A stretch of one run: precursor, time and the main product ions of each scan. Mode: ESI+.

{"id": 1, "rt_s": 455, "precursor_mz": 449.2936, "peakList": [[127.0370,2],[128.9551,3],[171.0652,4],[337.1633,4],[447.3121,23],[449.2943,100]]}

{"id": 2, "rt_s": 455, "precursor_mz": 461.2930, "peakList": [[112.0507,4],[121.0685,2],[127.0380,6],[142.0608,4],[155.0673,4],[171.0659,3],[198.0924,2],[199.0949,3],[207.0341,2],[223.0637,5],[225.0475,8],[281.0547,5],[282.0562,3],[299.0644,4],[349.1682,4],[355.0810,4],[375.2237,2],[404.2601,3],[405.2623,11],[406.2717,3],[459.2800,3],[461.2927,100]]}

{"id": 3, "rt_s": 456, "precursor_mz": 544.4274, "peakList": [[89.0610,54],[121.0673,52],[127.0372,21],[133.0878,100],[147.0831,33],[149.0986,27],[155.0698,38],[165.0928,25],[171.0649,32],[175.1135,33],[177.1282,75],[191.1459,25],[203.1464,21],[205.1625,46],[221.1557,60],[231.1779,46],[233.1942,40],[277.2187,87],[289.2573,23],[333.2839,40],[334.2858,21],[471.3397,35]]}

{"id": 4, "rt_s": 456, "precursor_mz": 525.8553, "peakList": [[89.0616,100],[109.1022,26],[121.0674,63],[133.0880,91],[144.0779,26],[147.0872,35],[149.0974,32],[165.0940,49],[166.0905,26],[175.1145,23],[177.1200,94],[189.1274,22],[191.1475,29],[205.1640,33],[209.1199,32],[221.1553,37],[233.1944,48],[265.1805,30],[277.2208,74],[278.2253,23],[289.2589,23],[333.2801,24]]}

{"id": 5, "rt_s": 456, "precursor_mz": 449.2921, "peakList": [[128.9557,4],[154.1251,15],[165.0898,3],[447.3150,12],[449.2918,100]]}

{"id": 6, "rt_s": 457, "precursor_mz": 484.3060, "peakList": [[121.0666,20],[133.0870,12],[142.9475,4],[147.0827,12],[149.0974,7],[165.0933,7],[177.1254,16],[205.1660,5],[221.1550,9],[231.1747,5],[233.1940,10],[263.0507,12],[277.2179,6],[319.1133,15],[372.2519,4],[375.1782,13],[376.1774,4],[463.2604,5],[465.2359,6],[481.2973,13],[482.3212,33],[484.3061,100]]}

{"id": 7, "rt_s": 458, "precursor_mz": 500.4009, "peakList": [[89.0619,73],[121.0665,84],[133.0883,74],[147.0808,49],[149.0974,35],[156.0774,53],[171.0641,31],[175.1174,27],[177.1294,100],[191.1469,22],[199.0980,41],[205.1607,31],[221.1548,53],[231.1767,26],[233.1943,39],[277.2226,44],[278.2262,24],[319.1126,29],[372.2527,53],[397.2809,34],[427.3091,65],[449.2925,26]]}

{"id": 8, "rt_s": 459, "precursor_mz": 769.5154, "peakList": [[133.0884,1],[177.1153,1],[194.1205,1],[766.5626,1],[769.5160,100]]}

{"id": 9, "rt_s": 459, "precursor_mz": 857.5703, "peakList": [[89.0609,1],[133.0879,1],[177.1147,1],[853.6074,1],[854.6076,2],[855.6060,1],[857.5680,100]]}

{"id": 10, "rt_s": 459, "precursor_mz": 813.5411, "peakList": [[89.0607,1],[133.0876,1],[334.2852,1],[809.5703,1],[810.5818,1],[813.5417,100]]}

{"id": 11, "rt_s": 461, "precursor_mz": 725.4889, "peakList": [[133.0883,1],[194.1211,1],[722.5338,1],[725.4889,100]]}

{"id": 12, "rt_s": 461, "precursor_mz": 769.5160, "peakList": [[133.0870,1],[766.5620,1],[769.5157,100]]}

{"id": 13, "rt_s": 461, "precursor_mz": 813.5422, "peakList": [[89.0613,1],[133.0876,1],[177.1158,1],[277.2185,1],[809.5700,1],[810.5791,3],[813.5424,100]]}

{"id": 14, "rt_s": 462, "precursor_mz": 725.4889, "peakList": [[133.0867,1],[722.5308,1],[725.4891,100]]}

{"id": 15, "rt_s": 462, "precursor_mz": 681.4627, "peakList": [[133.0873,1],[681.4625,100]]}

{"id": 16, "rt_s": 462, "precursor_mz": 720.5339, "peakList": [[89.0611,41],[121.0671,16],[133.0876,100],[147.0822,14],[165.0929,26],[177.1151,49],[209.1194,19],[221.1533,22],[233.1930,15],[259.2092,10],[277.2192,26],[289.2566,12],[333.2832,35],[334.2863,9],[535.3184,18],[591.3802,33],[592.3869,13],[647.4442,28],[648.4442,14],[703.5068,22],[704.5115,10],[720.5333,59]]}

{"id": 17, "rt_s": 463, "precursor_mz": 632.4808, "peakList": [[89.0611,37],[121.0668,24],[133.0879,100],[147.0813,16],[165.0932,48],[166.0955,9],[177.1162,46],[209.1218,24],[221.1555,48],[233.1922,16],[265.1812,14],[277.2187,29],[333.2831,29],[447.2635,42],[448.2679,11],[503.3261,62],[504.3309,19],[559.3906,32],[560.3923,12],[615.4545,20],[616.4521,10],[632.4807,29]]}

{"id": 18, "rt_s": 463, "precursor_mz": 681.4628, "peakList": [[133.0881,1],[678.5071,1],[681.4629,100]]}

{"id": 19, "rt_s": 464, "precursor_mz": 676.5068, "peakList": [[89.0613,50],[121.0663,24],[133.0874,100],[134.0907,9],[147.0825,15],[165.0925,42],[177.1147,60],[209.1201,20],[221.1551,29],[233.1931,22],[259.2080,9],[265.1782,12],[277.2198,37],[321.2471,9],[333.2837,37],[491.2900,27],[547.3535,32],[548.3590,11],[603.4150,34],[604.4218,13],[659.4791,18],[676.5056,45]]}

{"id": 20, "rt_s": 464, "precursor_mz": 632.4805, "peakList": [[89.0610,38],[121.0664,29],[133.0876,100],[147.0820,19],[165.0932,48],[177.1151,51],[209.1197,21],[221.1552,29],[233.1934,24],[253.1462,13],[277.2204,41],[278.2242,9],[289.2574,9],[333.2843,26],[447.2635,50],[448.2679,9],[503.3263,40],[504.3299,16],[559.3893,47],[560.3936,18],[615.4576,15],[632.4800,24]]}

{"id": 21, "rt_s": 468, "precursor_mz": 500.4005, "peakList": [[89.0604,23],[121.0665,45],[133.0871,21],[147.0814,11],[165.0930,40],[166.0992,5],[171.0643,4],[177.1150,6],[209.1193,24],[221.1568,6],[227.1299,4],[233.1926,10],[271.1593,6],[277.2196,11],[315.1830,100],[316.1859,22],[371.2454,9],[427.3076,15],[428.3123,4],[449.2907,9],[497.2840,11],[498.2913,8]]}

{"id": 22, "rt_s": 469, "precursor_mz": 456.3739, "peakList": [[89.0593,12],[93.0720,7],[112.0513,11],[119.0866,7],[121.0664,57],[127.0375,11],[133.0874,12],[142.0621,10],[165.0939,65],[166.0974,9],[177.1128,10],[177.1333,8],[183.1042,8],[209.1209,31],[227.1296,11],[233.1953,16],[271.1578,100],[272.1577,21],[277.2202,9],[293.1405,17],[333.1693,7],[405.2632,19]]}

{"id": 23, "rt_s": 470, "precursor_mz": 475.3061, "peakList": [[251.0505,26],[252.0534,6],[307.1125,32],[308.1191,8],[363.1781,37],[364.1815,7],[417.3000,3],[475.3097,100]]}

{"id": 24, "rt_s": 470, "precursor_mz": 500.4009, "peakList": [[89.0612,11],[121.0657,37],[128.9535,9],[133.0876,17],[165.0930,46],[177.1179,17],[209.1179,12],[233.1995,8],[277.2116,10],[315.1835,100],[316.1887,21],[371.2450,10],[427.3093,17],[441.2207,11],[442.2248,9],[497.2880,40],[498.2875,21]]}

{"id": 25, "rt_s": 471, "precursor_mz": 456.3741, "peakList": [[115.0780,45],[121.0661,84],[165.0926,79],[177.1328,44],[243.2331,33],[271.1587,100],[272.1656,36],[435.3287,33]]}

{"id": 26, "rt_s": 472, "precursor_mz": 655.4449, "peakList": [[128.9546,2],[129.0930,9],[325.2129,5],[653.3647,2],[653.4172,2],[655.4464,100]]}

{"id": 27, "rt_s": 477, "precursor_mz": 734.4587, "peakList": [[86.0975,1],[89.0611,5],[131.0711,1],[133.0869,6],[144.0791,1],[147.0843,1],[165.0922,1],[177.1150,3],[213.0954,1],[294.1438,1],[325.2169,1],[525.2947,1],[611.3575,1],[613.3483,2],[655.3787,1],[657.3735,1],[690.9292,1],[699.4098,1],[731.4417,1],[731.9636,1],[732.4498,1],[734.4562,100]]}

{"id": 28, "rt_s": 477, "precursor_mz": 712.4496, "peakList": [[89.0610,5],[128.9558,1],[133.0872,7],[144.0788,1],[166.0903,1],[177.1147,3],[239.1098,1],[525.2914,1],[595.3400,1],[611.3447,1],[613.3433,1],[675.3491,1],[699.4180,1],[700.4167,1],[701.9538,1],[709.4293,1],[710.4625,1],[712.4427,100]]}

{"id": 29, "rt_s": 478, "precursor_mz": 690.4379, "peakList": [[87.0462,1],[89.0618,3],[133.0881,5],[134.0925,1],[144.0777,1],[156.0819,1],[177.1172,1],[206.0670,1],[213.0941,1],[239.1099,1],[287.1534,1],[325.2188,1],[463.2550,1],[481.2660,1],[569.3381,1],[655.3910,1],[656.4129,1],[675.3488,1],[687.4231,1],[687.9449,1],[688.4366,1],[690.4370,100]]}

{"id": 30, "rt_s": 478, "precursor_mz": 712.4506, "peakList": [[89.0633,3],[117.0918,1],[133.0892,7],[144.0798,1],[177.1171,2],[178.0964,1],[213.0929,1],[239.1107,1],[243.1256,1],[287.1523,1],[481.2701,1],[569.3238,1],[613.3538,1],[655.3936,1],[668.4251,1],[668.9218,2],[669.4164,1],[699.4283,2],[709.4460,1],[709.9401,1],[710.4846,1],[712.4504,100]]}

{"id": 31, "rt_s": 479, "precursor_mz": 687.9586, "peakList": [[89.0614,46],[131.0729,10],[133.0891,100],[144.0770,11],[166.0923,11],[177.1164,39],[199.0954,11],[213.0958,12],[221.1445,18],[239.1125,32],[257.1228,11],[283.1345,14],[525.3101,12],[655.3906,25],[685.3958,15]]}

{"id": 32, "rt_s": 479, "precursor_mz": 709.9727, "peakList": [[89.0603,55],[113.1373,14],[133.0877,81],[175.0985,13],[177.0945,73],[213.0964,25],[216.9212,11],[233.1998,22],[239.1519,12],[265.1259,14],[265.1718,16],[277.2221,41],[567.3469,23],[569.3308,12],[668.4250,100],[668.9129,12],[669.4294,32],[675.3539,14],[692.4734,13],[708.4695,23]]}

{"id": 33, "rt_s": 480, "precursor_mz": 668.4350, "peakList": [[89.0630,3],[131.0778,1],[133.0905,6],[166.0955,1],[177.1192,2],[188.1119,1],[199.1015,1],[213.0992,1],[239.1163,1],[265.1338,1],[349.1969,1],[525.2970,1],[569.3360,1],[587.3089,1],[611.3788,1],[655.3982,2],[665.4450,1],[666.4265,1],[668.4327,100]]}

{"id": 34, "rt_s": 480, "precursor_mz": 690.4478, "peakList": [[89.0645,2],[133.0896,5],[144.0803,1],[171.0673,1],[239.1131,1],[277.2290,2],[305.1680,1],[463.2705,1],[569.3315,1],[587.2974,1],[611.3755,1],[646.4235,2],[646.9134,1],[647.4312,1],[647.9302,1],[651.4181,1],[655.4062,2],[656.4017,1],[687.4378,1],[690.4474,100]]}

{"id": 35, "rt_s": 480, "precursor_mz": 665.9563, "peakList": [[87.0496,14],[89.0631,87],[121.0707,13],[128.9599,13],[131.0738,19],[133.0907,100],[144.0822,20],[166.0935,12],[177.0949,12],[177.1185,37],[213.0966,14],[233.2013,18],[239.1130,25],[267.1465,13],[277.2241,21],[278.2350,12],[287.1552,18],[327.1712,17],[611.3718,22],[647.4549,13],[655.4017,20]]}

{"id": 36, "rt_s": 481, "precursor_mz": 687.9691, "peakList": [[87.0470,54],[89.0644,47],[133.0934,77],[463.2781,26],[646.4191,100],[646.9302,88],[655.4064,28],[685.4202,68]]}

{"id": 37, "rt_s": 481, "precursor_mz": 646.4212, "peakList": [[89.0647,3],[133.0909,4],[166.0928,1],[177.1179,1],[195.0899,1],[200.1095,1],[213.0981,1],[237.0973,1],[239.1148,1],[271.1606,1],[287.1566,1],[303.1500,1],[305.1830,1],[328.1759,1],[437.2517,1],[481.2782,1],[631.3376,1],[643.4122,1],[644.4219,1],[646.4208,100]]}

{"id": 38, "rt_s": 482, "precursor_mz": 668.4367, "peakList": [[87.0468,2],[89.0643,3],[133.0917,4],[134.0952,3],[177.1183,2],[234.1978,2],[243.1265,2],[278.2283,2],[500.3615,2],[587.3278,2],[602.8856,2],[611.3792,2],[624.4160,3],[624.9092,7],[625.4185,3],[665.4851,2],[668.4343,100]]}

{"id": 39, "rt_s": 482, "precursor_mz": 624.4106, "peakList": [[331.9668,2],[393.9850,3],[413.9921,2],[415.9875,1],[456.0032,2],[476.0101,3],[478.0086,4],[540.0264,12],[541.0311,1],[558.0378,4],[622.0517,100],[624.4071,20]]}

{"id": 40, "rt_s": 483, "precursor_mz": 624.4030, "peakList": [[331.9663,1],[393.9819,2],[413.9898,1],[415.9866,2],[456.0018,2],[476.0067,3],[478.0032,5],[540.0223,12],[541.0247,1],[558.0341,4],[622.0466,100],[624.4025,13]]}

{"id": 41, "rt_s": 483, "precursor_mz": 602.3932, "peakList": [[89.0630,3],[133.0894,4],[177.1184,1],[213.0971,1],[217.1133,1],[239.1149,1],[394.2367,1],[463.2701,1],[479.2897,1],[599.3713,1],[599.8854,1],[602.3893,100]]}

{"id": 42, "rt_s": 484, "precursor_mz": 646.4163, "peakList": [[89.0639,7],[128.9558,3],[133.0903,4],[262.2648,2],[264.2772,3],[437.2509,2],[523.3250,2],[602.3922,2],[611.5125,3],[643.4246,3],[646.4189,100]]}

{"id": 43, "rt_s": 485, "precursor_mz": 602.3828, "peakList": [[89.0617,2],[133.0902,2],[177.1147,1],[213.0972,1],[243.1264,1],[493.2998,1],[523.3024,1],[569.3317,1],[599.3771,2],[599.8685,1],[602.3826,100]]}

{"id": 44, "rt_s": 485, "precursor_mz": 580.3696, "peakList": [[89.0615,3],[111.0424,1],[127.0373,1],[128.9587,1],[133.0890,3],[177.1187,1],[213.0942,1],[239.1130,1],[278.2241,1],[345.2403,1],[419.2411,1],[523.3038,1],[525.3079,1],[543.2708,1],[567.3521,1],[577.3769,1],[580.3685,100]]}

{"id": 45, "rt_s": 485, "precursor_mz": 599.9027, "peakList": [[89.0626,33],[102.0677,29],[128.9534,27],[133.0881,100],[213.0961,31],[485.3711,37],[581.3386,23]]}

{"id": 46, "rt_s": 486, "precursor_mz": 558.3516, "peakList": [[89.0607,1],[124.9397,3],[133.0883,2],[177.1152,1],[185.0983,1],[185.9923,4],[199.0955,1],[213.0942,1],[239.1103,1],[331.1794,1],[349.6917,1],[555.8433,1],[556.3540,3],[558.3508,100]]}

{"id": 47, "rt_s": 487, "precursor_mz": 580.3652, "peakList": [[133.0857,3],[523.3431,2],[577.3593,3],[580.3642,100]]}

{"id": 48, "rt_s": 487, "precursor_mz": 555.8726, "peakList": [[124.9398,70],[133.0863,35],[185.9928,100],[199.0944,24],[265.1231,27]]}

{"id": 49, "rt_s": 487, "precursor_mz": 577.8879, "peakList": [[89.0566,22],[120.9679,46],[121.0663,24],[133.0867,45],[147.0842,28],[164.0105,100],[165.0934,25],[177.1014,13],[233.1926,29],[234.1931,13],[277.2219,27],[278.2245,16],[309.1977,13],[534.3787,23],[559.3903,18]]}

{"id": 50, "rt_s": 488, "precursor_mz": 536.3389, "peakList": [[89.0613,2],[120.9676,13],[121.1047,1],[128.9552,2],[164.0093,16],[199.0943,1],[239.1064,2],[265.1240,1],[282.2829,1],[331.1698,2],[497.2804,1],[536.3375,100]]}

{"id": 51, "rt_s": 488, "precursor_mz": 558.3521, "peakList": [[89.0634,4],[128.9541,5],[185.9931,4],[239.1108,3],[277.2144,3],[556.3550,9],[558.3503,100]]}

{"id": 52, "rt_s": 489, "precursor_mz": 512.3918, "peakList": [[123.1168,2],[133.0874,2],[135.1196,2],[142.0278,100],[143.0311,4],[149.1356,2],[161.1376,4],[163.1521,3],[369.3605,4],[370.3581,3]]}

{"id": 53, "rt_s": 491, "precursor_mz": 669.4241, "peakList": [[143.1073,2],[185.9920,3],[556.3456,2],[667.4066,12],[667.9136,13],[669.4252,100]]}

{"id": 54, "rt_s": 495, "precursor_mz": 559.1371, "peakList": [[207.0329,11],[209.0318,10],[223.0687,13],[224.0656,11],[225.0631,14],[227.0472,7],[269.0011,10],[281.0535,12],[283.0527,9],[285.0162,6],[299.0638,5],[300.0603,7],[301.0675,11],[301.2154,34],[302.2158,12],[355.0748,9],[356.0722,8],[357.0732,32],[358.0729,12],[556.3538,8],[557.3522,6],[559.1359,100]]}

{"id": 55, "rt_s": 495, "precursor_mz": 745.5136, "peakList": [[89.0602,1],[309.2833,2],[310.2848,2],[357.2862,2],[741.9561,1],[743.4780,1],[745.5132,100]]}

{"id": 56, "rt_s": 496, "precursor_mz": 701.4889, "peakList": [[128.9534,1],[133.0864,1],[184.0737,3],[306.2845,1],[309.2799,2],[310.2846,2],[311.2888,2],[698.5427,1],[701.4884,100]]}

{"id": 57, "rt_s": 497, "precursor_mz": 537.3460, "peakList": [[120.9674,2],[143.1105,2],[223.0654,2],[225.0485,3],[281.2968,2],[283.2867,2],[285.0153,3],[300.0607,2],[355.0763,4],[356.0737,3],[435.2635,2],[436.2742,2],[497.2820,3],[507.2808,3],[508.2875,1],[535.2772,22],[537.3450,100]]}

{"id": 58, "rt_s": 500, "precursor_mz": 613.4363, "peakList": [[109.1015,2],[143.1504,3],[300.1430,2],[309.2859,3],[327.2290,15],[328.2324,11],[329.2478,3],[611.3985,4],[611.5052,4],[613.4337,100]]}

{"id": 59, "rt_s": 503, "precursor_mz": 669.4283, "peakList": [[327.2303,4],[611.5103,3],[667.4230,4],[669.4238,100]]}

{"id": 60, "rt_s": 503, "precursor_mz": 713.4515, "peakList": [[133.0916,2],[184.0788,2],[255.2166,2],[327.2352,2],[353.2657,2],[381.2985,4],[710.5054,3],[710.5802,2],[711.4393,5],[711.5334,2],[711.9413,5],[713.4510,100]]}

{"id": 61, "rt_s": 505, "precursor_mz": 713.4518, "peakList": [[89.0604,3],[128.9534,2],[216.9253,2],[246.1350,3],[381.3043,2],[711.5397,2],[711.9480,6],[713.4512,100]]}

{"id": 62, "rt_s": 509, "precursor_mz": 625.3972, "peakList": [[289.9475,1],[331.9566,2],[351.9625,1],[393.9752,3],[413.9805,2],[415.9790,3],[455.9952,2],[475.9993,3],[477.9937,5],[540.0114,11],[541.0177,2],[558.0222,4],[622.0342,100],[623.0369,26],[625.3976,10]]}

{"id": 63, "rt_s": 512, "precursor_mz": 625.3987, "peakList": [[331.9595,2],[393.9709,3],[413.9792,2],[415.9782,2],[455.9911,2],[475.9988,3],[477.9972,4],[540.0107,12],[541.0134,2],[558.0208,4],[622.0346,100],[623.0369,26],[625.3979,10]]}

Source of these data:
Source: Homo sapiens
Acquired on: maXis
Preparation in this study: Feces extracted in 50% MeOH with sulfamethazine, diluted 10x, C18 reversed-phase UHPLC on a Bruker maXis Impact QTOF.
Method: C18 RP-UHPLC, Bruker maXis Impact
Treatment: with buffer
Clinical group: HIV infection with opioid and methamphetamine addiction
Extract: 50% methanol
Material: feces
Data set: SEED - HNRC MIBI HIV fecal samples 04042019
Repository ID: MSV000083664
